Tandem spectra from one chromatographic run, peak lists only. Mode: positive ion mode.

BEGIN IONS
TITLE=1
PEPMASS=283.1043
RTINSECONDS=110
84.959 11
283.105 100
END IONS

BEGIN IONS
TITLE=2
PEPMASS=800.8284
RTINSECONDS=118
280.097 100
281.099 7
283.105 10
345.075 7
363.087 3
410.155 8
410.656 6
540.213 25
540.714 14
541.213 5
END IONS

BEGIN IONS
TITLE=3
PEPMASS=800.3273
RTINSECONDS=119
261.123 2
280.097 100
281.100 7
283.106 7
345.077 4
410.155 10
410.657 4
540.212 21
540.714 15
541.213 6
605.190 2
END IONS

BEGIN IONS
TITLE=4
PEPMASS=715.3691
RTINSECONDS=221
84.959 6
249.089 6
267.102 5
285.112 4
295.096 100
296.100 14
313.107 92
314.111 12
331.118 42
332.120 6
505.232 69
506.236 19
523.244 21
524.248 5
END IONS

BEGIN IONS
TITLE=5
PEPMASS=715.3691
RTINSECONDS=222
84.959 4
249.090 5
267.102 6
285.111 3
295.096 100
296.100 11
313.106 82
314.111 10
331.117 34
332.121 5
505.232 55
506.234 18
507.237 2
523.244 16
524.246 6
END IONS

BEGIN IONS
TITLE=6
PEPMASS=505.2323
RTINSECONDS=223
84.960 49
249.090 37
250.095 6
267.101 35
268.104 5
285.112 23
295.096 100
296.098 11
303.123 15
313.107 80
314.110 9
331.117 38
332.119 5
505.232 26
END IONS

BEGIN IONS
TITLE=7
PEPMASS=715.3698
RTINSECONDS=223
84.959 4
249.091 5
267.102 4
285.113 4
295.096 100
296.099 12
313.107 87
314.110 13
331.118 40
332.120 5
505.231 61
506.237 16
523.243 21
524.247 5
END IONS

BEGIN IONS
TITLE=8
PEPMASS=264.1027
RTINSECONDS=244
219.092 100
262.096 32
END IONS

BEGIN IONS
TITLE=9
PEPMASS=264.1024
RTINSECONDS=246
120.080 33
160.052 34
219.092 100
220.097 38
END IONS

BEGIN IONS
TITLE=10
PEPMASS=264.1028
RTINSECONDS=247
91.055 25
120.047 19
120.081 30
151.046 19
199.064 30
219.091 100
247.084 25
262.098 41
END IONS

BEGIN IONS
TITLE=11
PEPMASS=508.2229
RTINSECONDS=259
264.101 33
267.110 100
268.113 4
283.076 3
END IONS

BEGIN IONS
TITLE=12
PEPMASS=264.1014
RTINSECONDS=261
70.065 17
91.055 24
120.081 22
219.091 27
264.103 100
END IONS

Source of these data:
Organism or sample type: Burkholderia
MS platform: impact
Sample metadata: time: 48 h; medium: LB; strain: Burkholderia multivorans CF-2; extract: ethyl acetate
Data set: Burkholderia trimethoprim LB
